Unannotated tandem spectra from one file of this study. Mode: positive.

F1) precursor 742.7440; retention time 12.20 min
528.7791;100.0 546.7887;60.2 510.7664;46.1 400.7701;8.7 290.8433;8.3 448.8135;8.2 362.3279;7.3 99.8848;6.3 138.9904;5.9 140.9787;5.6 60.9833;5.3 60.0570;5.0

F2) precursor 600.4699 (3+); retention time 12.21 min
404.8477;100.0 415.2546;36.4 386.8365;31.2 133.0861;22.0 600.4705;6.9 177.1128;5.5 765.8209;4.4 284.8887;4.4 622.6170;4.0 164.9300;3.6 221.1385;3.6 902.0192;3.5 552.2958;3.4 251.1672;3.1 290.6606;3.1 364.7516;2.6 160.9611;2.5 212.7804;2.5 181.3061;2.1

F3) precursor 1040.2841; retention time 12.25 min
355.0706;100.0 359.0289;53.6 299.0615;51.3 239.0954;44.9 429.0870;42.6 415.0367;39.3 149.0448;22.5 225.0432;16.5 737.8595;12.8 281.0519;12.7 759.1824;12.3 775.5598;12.0 525.9963;11.4 495.5908;11.3 221.0831;11.3 956.6754;11.2 658.6520;10.9 206.1386;10.8 339.7213;10.8 222.1102;10.5 247.9310;10.4 243.1320;10.2 108.1325;9.4 73.0055;8.5 89.8910;8.3

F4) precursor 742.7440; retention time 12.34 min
528.7789;100.0 546.7887;64.2 510.7681;48.6 408.8195;12.5 471.9323;10.6 144.8596;10.5 374.3647;9.3 251.8485;9.1 179.8343;8.9 121.0470;8.6 61.9440;7.9

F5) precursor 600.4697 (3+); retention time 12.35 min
404.8480;100.0 415.2541;38.5 386.8368;32.8 133.0860;17.6 177.1119;12.5 284.8889;3.9 1405.2294;3.8 982.9568;3.5 611.3036;3.4 1265.0944;3.4 382.8657;3.3 619.8530;3.2 266.8788;3.0 338.0414;2.8 371.2253;2.7 140.8922;2.5 164.9308;2.3 297.6445;2.2

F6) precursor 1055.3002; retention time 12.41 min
355.0696;100.0 299.0614;76.8 239.0948;53.9 356.0707;46.4 359.0287;44.3 221.0844;27.3 225.0431;27.1 300.0623;25.4 149.0450;22.7 73.0469;22.6 429.0889;18.9 415.0373;18.6 281.0507;17.5 360.0290;16.5 167.0552;13.6 430.0886;13.5 240.0946;12.7 285.0097;11.3 295.1034;9.6 341.0171;9.5 226.0435;9.0 416.0377;8.6 503.1042;6.1 342.0200;5.9 91.0574;3.7 344.9771;3.7 282.0535;3.6 286.0106;3.2 400.9841;3.0 222.0851;3.0 504.1078;2.9 369.1247;2.6 326.9656;2.0

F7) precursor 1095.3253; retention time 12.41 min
91.3675;100.0 801.5001;77.4 603.4187;65.7 630.2505;64.8 83.2530;64.1 261.5032;61.1 76.6793;54.3 105.5509;52.7 177.6112;51.9 312.5326;51.3 108.7942;50.4

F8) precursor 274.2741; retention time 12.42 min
274.2740;100.0 63.9286;0.7

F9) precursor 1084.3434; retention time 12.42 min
237.0792;100.0 311.1003;4.8 182.8196;3.0 784.5626;2.8 150.0314;2.5

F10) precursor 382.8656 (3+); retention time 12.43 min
284.8888;100.0 164.9301;64.6 266.8782;44.7 262.9066;17.3 142.9480;9.1 364.8546;5.8 244.8969;5.6 360.0288;4.9 346.8458;3.5 382.8642;3.2 91.3739;2.7

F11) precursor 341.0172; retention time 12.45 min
299.0615;100.0 73.0469;57.0 341.0174;38.5 281.0508;26.0 324.9864;21.6 91.0574;20.4

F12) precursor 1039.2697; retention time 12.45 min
299.0613;100.0 654.4031;69.0 876.2209;65.9 338.2329;58.9 292.8149;51.3 152.8701;50.2

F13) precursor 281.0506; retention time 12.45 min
281.0509;100.0 239.0950;37.7 221.0844;22.3 265.0191;7.1 266.9989;4.2 73.0461;3.7 239.0720;1.6 251.0022;1.4 167.0543;1.2 272.0055;1.0 106.8455;0.9 133.0104;0.9 115.1524;0.8

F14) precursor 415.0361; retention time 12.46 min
415.0363;100.0 344.9764;93.5 73.0469;63.2 119.0856;52.5 355.0696;28.6 91.0574;23.8 326.9647;20.7 285.0096;1.9

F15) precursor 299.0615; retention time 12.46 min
299.0616;100.0 281.0509;28.5 142.0219;1.3 138.8354;1.1 63.9222;1.0

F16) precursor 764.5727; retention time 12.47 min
102.1279;100.0 91.3669;13.3 551.3329;7.6 65.5398;5.7 85.7209;5.6 75.4112;5.3 60.4956;4.7

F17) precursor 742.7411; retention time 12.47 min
528.7787;100.0 546.7881;69.4 510.7679;50.3 426.8256;11.1 541.0776;9.7 653.9469;8.3 51.9291;6.3

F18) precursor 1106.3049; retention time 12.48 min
272.0722;100.0 563.2247;92.7 666.4465;87.2 645.0761;84.1 701.0578;77.0 114.0995;76.8 168.8940;75.6

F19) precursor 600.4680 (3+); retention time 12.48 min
404.8474;100.0 415.2532;43.6 386.8376;33.0 133.0854;17.7 177.1123;6.6 284.8884;6.4 600.4718;5.7 404.8958;5.0 1358.8575;4.5 1408.7258;4.3 1295.8527;4.3 502.8227;4.0 347.6891;3.5 382.8669;3.4 249.3883;3.1 459.7907;3.1 319.7285;2.9 265.1663;2.7 166.9286;2.4 133.0939;2.3 134.7344;2.2 186.0557;2.2

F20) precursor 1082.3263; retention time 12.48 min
260.2522;100.0 369.9337;99.3 737.1083;92.1 160.8353;85.2 99.8710;79.5 83.0071;69.5

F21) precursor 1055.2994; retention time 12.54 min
355.0699;100.0 299.0616;81.9 356.0703;56.2 239.0949;54.3 359.0284;47.5 221.0842;36.2 149.0449;25.7 225.0434;25.5 300.0625;25.3 429.0891;20.9 415.0382;20.8 73.0467;20.1 281.0510;19.8 285.0106;18.3 167.0558;16.2 360.0288;16.0 240.0950;14.8 430.0898;14.4 416.0376;12.4 295.1031;9.3 222.0849;9.1 91.0574;8.6 282.0523;8.1 341.0173;7.3 342.0181;6.4 226.0449;6.4 344.9774;3.9 504.1054;3.7 73.0432;3.5 503.1028;3.2 281.1416;2.8 286.0116;2.7 411.0652;2.5 296.1038;2.5 510.2259;2.4 582.3475;2.3

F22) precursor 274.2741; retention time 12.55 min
274.2740;100.0 106.0863;1.0 104.0179;0.7

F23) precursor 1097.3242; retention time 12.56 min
738.0667;100.0 1086.4791;90.4 805.7897;88.0 825.7653;85.8 175.8481;75.6 137.0818;74.4 172.8316;72.9 152.9181;71.5

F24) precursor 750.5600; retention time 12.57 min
88.1122;100.0 321.0504;2.6 87.9713;2.3

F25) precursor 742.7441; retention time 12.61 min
528.7787;100.0 546.7886;65.1 510.7682;43.5 426.8292;14.4 416.8632;7.9 561.0637;7.8 194.8237;6.7 59.0494;5.6 89.8955;5.4 55.9263;5.3

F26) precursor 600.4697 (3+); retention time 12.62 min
404.8474;100.0 415.2537;35.0 386.8373;31.7 133.0860;24.6 177.1119;18.1 284.8894;12.4 600.4694;6.5 221.1385;6.1 502.8221;4.4 1577.7656;4.2 1311.1653;4.1 734.1707;3.6 333.4108;3.4 382.8661;3.2 234.1462;2.9 174.8148;2.8 164.9305;2.6 183.4395;2.3

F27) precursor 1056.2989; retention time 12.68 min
355.0710;100.0 299.0612;51.1 225.0440;36.1 1031.0844;32.4 357.0687;28.5 528.4376;25.8 708.8496;25.2 210.7505;22.9 637.0638;22.3 740.3812;21.7 73.0470;21.0 195.1719;19.3 140.1237;18.2

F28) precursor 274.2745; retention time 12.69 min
274.2742;100.0 91.3659;2.0 189.2053;1.0 70.0651;0.8

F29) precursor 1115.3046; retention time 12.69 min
355.0686;100.0 299.0614;74.1 239.0943;58.3 356.0715;56.6 359.0284;46.9 429.0873;42.8 430.0897;18.7 221.0844;15.2 281.0524;13.2 225.0422;12.9 149.0444;12.7 341.0165;12.4 240.0972;11.7 356.1207;10.2 92.0975;10.1 226.0424;10.0 550.0070;10.0 344.9772;9.7 674.0821;9.5 134.8196;9.1 772.8643;9.0 416.0378;9.0 458.7731;8.9 442.0881;8.9 216.2148;8.9 442.7388;7.9 91.0578;7.3

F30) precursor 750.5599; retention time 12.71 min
88.1122;100.0 264.1607;2.7 670.1222;2.4 89.2217;2.3

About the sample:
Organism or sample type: Homo sapiens
Instrument: Thermo Q Exactive Orbitrap
Study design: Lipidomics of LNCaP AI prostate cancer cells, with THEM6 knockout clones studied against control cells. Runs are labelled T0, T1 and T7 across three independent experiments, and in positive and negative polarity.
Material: LNCaP AI cells
Method: positive polarity, reversed-phase C18
Extract: butanol-methanol (1:1)
Sample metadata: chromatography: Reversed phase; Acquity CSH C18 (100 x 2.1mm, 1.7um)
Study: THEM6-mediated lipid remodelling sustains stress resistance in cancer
